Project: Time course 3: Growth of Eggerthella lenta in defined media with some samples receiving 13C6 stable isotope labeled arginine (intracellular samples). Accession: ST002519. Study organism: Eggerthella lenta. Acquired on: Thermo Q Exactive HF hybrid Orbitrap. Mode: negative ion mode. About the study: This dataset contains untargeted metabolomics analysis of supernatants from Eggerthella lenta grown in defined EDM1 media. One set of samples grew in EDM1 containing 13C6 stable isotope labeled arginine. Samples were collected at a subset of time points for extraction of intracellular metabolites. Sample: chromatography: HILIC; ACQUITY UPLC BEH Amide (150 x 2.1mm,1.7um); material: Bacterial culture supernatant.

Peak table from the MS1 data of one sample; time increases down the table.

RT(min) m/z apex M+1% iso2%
7.78 202.9291 5.6e4 - -
7.78 128.0096 1.7e4 - -
7.78 175.9303 1.6e4 - -
7.78 112.0404 1.1e4 - -
7.78 130.9922 1.1e4 - -
7.78 173.9701 9.8e3 - -
7.78 100.9402 9.8e3 - -
7.78 200.8514 8.4e3 - -
7.78 187.0977 8.4e3 - -
7.78 144.9128 7.7e3 - -
7.78 115.0149 7.1e3 - -
7.80 275.8799 2.4e4 - -
7.80 164.8976 2.0e4 - -
7.81 116.9967 1.5e4 - -
7.81 256.9209 1.1e4 - -
7.81 307.8564 1.1e4 - -
7.81 176.8954 1.0e4 - -
7.81 212.0195 9.6e3 - -
7.81 486.8019 9.5e3 - -
7.81 63.9926 9.2e3 - -
7.81 258.9041 7.7e3 - -
7.82 195.9059 5.7e4 - -
7.82 143.9156 1.8e4 - -
7.82 286.8413 1.1e4 - -
7.82 190.9234 8.5e3 - -
7.82 219.9500 8.0e3 - -
7.83 100.9531 3.9e4 - -
7.83 144.8928 3.8e4 - -
7.83 132.9002 2.7e4 - -
7.83 146.9343 1.3e4 - -
7.83 540.8221 1.3e4 - -
7.83 147.9470 1.2e4 - -
7.83 275.8879 9.0e3 - -
7.83 170.9443 9.0e3 - -
7.83 116.9449 8.2e3 - -
7.84 386.8417 2.7e4 - -
7.84 403.8788 1.7e4 - -
7.84 181.9472 7.1e3 - -
7.86 116.9051 3.1e4 - -
7.86 192.9114 2.3e4 - -
7.86 248.8873 1.3e4 - -
7.86 161.9030 1.2e4 - -
7.86 92.9289 9.1e3 - -
7.86 307.8968 7.8e3 - -
7.87 118.0298 1.0e4 - -
7.87 112.0235 7.7e3 - -
7.88 200.8590 5.1e4 - -
7.88 174.8872 1.9e4 - -
7.88 173.9227 1.7e4 - -
7.88 284.8414 1.4e4 - -
7.88 290.8539 1.3e4 - -
7.88 96.0092 9.8e3 - -
7.88 110.0248 7.4e3 - -
7.88 133.9236 7.1e3 - -
7.89 165.8944 5.1e4 - -
7.89 256.8465 3.8e4 - -
7.89 199.8511 3.6e4 - -
7.89 178.9033 2.3e4 - -
7.89 191.9323 1.8e4 - -
7.89 295.8312 1.7e4 - -
7.89 119.9243 1.6e4 - -
7.89 335.9124 1.5e4 - -
7.89 340.8361 1.3e4 - -
7.89 310.8421 1.2e4 - -
7.89 108.9356 1.1e4 - -
7.89 85.9997 9.3e3 - -
7.89 174.8642 9.2e3 - -
7.89 242.1763 9.1e3 - -
7.89 185.9160 8.5e3 - -
7.89 186.1136 8.3e3 - -
7.89 218.9636 7.8e3 - -
7.90 135.8948 5.8e4 - -
7.90 171.9470 3.1e4 - -
7.90 224.9086 2.4e4 - -
7.90 229.8745 1.6e4 - -
7.90 217.8541 1.5e4 - -
7.90 189.9213 1.5e4 - -
7.90 277.8769 1.0e4 - -
7.90 236.9296 8.0e3 - -
7.90 333.8966 7.7e3 - -
7.92 196.9031 1.8e4 - -
7.92 185.9113 1.6e4 - -
7.92 158.9391 1.1e4 - -
7.92 147.9394 9.3e3 - -
7.92 277.8287 8.8e3 - -
7.92 124.9550 7.6e3 - -
7.93 153.8686 3.1e4 - -
7.93 137.8918 2.0e4 - -
7.93 244.8488 1.9e4 - -
7.93 336.8916 1.1e4 - -
7.93 175.8875 9.8e3 - -
7.93 95.0252 9.5e3 - -
7.93 231.8711 8.5e3 - -
7.93 340.7964 8.4e3 - -
7.93 124.0403 8.3e3 - -
7.93 234.8201 8.1e3 - -
7.93 258.9042 7.1e3 - -
7.93 196.9100 6.9e3 - -
7.94 115.9447 6.7e4 - -
7.94 100.9157 5.4e4 - -
7.94 119.9075 4.8e4 - -
7.94 183.9344 1.9e4 - -
7.94 372.8084 1.5e4 - -
7.94 127.9420 8.4e3 - -
7.94 338.7955 7.7e3 - -
7.94 194.9114 7.6e3 - -
7.95 229.9011 7.4e4 - -
7.95 169.8340 3.5e4 - -
7.95 327.8596 1.4e4 - -
7.95 354.8289 1.2e4 - -
7.95 175.9087 9.8e3 - -
7.95 436.8190 8.7e3 - -
7.95 337.7968 7.7e3 - -
7.96 161.9137 6.9e4 - -
7.96 273.8912 6.7e4 - -
7.96 294.8311 4.4e4 - -
7.96 408.8237 2.9e4 - -
7.96 147.9271 2.6e4 - -
7.96 155.8657 2.2e4 - -
7.96 206.9060 1.7e4 - -
7.96 194.8557 1.7e4 - -
7.96 212.0172 1.5e4 - -
7.96 194.8978 1.4e4 - -
7.96 237.0916 1.4e4 - -
7.96 85.9466 1.3e4 - -
7.96 218.8536 1.2e4 - -
7.96 225.9053 1.1e4 - -
7.96 186.8882 1.0e4 - -
7.96 228.9047 9.1e3 - -
7.96 163.9135 7.5e3 - -
7.97 336.8591 1.6e4 - -
7.97 201.8592 1.5e4 - -
7.97 348.8595 9.7e3 - -
7.97 145.9418 9.7e3 - -
7.97 306.9195 8.3e3 - -
8.00 115.9447 6.2e4 - -
8.00 91.0204 3.8e4 - -
8.00 144.9570 3.1e4 - -
8.01 116.9530 2.2e4 - -
8.01 61.9977 1.5e4 - -
8.01 138.0197 8.8e3 - -
8.01 96.0091 7.6e3 - -
8.02 115.9161 3.3e4 - -
8.02 237.8713 1.5e4 - -
8.02 189.8891 9.4e3 - -
8.02 63.9926 8.1e3 - -
8.02 219.9500 7.5e3 - -
8.04 216.8538 5.4e4 - -
8.04 148.0438 2.5e4 - -
8.04 91.0003 1.8e4 - -
8.04 121.9046 1.6e4 - -
8.04 188.8878 1.4e4 - -
8.04 122.0248 1.2e4 - -
8.04 202.9066 1.1e4 - -
8.04 95.9762 9.8e3 - -
8.04 212.1346 9.8e3 - -
8.04 238.9131 8.1e3 - -
8.04 148.9103 7.7e3 - -
8.04 170.9443 7.7e3 - -
8.05 115.9263 4.0e4 - -
8.05 182.8967 1.7e4 - -
8.05 385.8736 1.6e4 - -
8.05 388.8420 1.6e4 - -
8.05 230.9014 1.1e4 - -
8.05 173.9694 1.0e4 - -
8.05 211.9146 1.0e4 - -
8.05 218.9635 9.0e3 - -
8.05 210.0595 7.9e3 - -
8.05 170.0459 7.9e3 - -
8.05 196.9100 6.9e3 - -
8.05 144.9336 6.8e3 - -
8.06 195.9138 9.7e3 - -
8.06 540.8217 7.5e3 - -
8.07 144.9546 3.7e4 - -
8.07 167.8368 2.9e4 - -
8.07 128.0628 1.5e4 - -
8.07 189.0882 1.1e4 - -
8.07 128.0089 1.1e4 - -
8.07 257.8467 9.0e3 - -
8.07 277.9066 8.9e3 - -
8.07 103.9767 7.6e3 - -
8.08 325.8624 2.5e4 - -
8.08 338.8595 1.5e4 - -
8.08 128.0717 1.2e4 - -
8.08 100.9401 8.2e3 - -
8.08 214.8595 8.1e3 - -
8.09 188.9333 3.4e4 - -
8.09 145.9199 8.9e3 - -
8.09 124.9549 8.5e3 - -
8.09 154.9283 8.4e3 - -
8.11 90.9887 2.8e4 - -
8.12 91.0192 5.1e4 - -
8.12 91.0074 1.8e4 - -
8.12 215.0101 9.9e3 - -
8.12 95.0252 8.7e3 - -
8.12 327.9066 8.6e3 - -
8.13 176.8842 7.9e3 - -
8.13 190.9768 7.4e3 - -
8.14 91.0002 1.8e4 - -
8.14 242.8732 9.4e3 - -
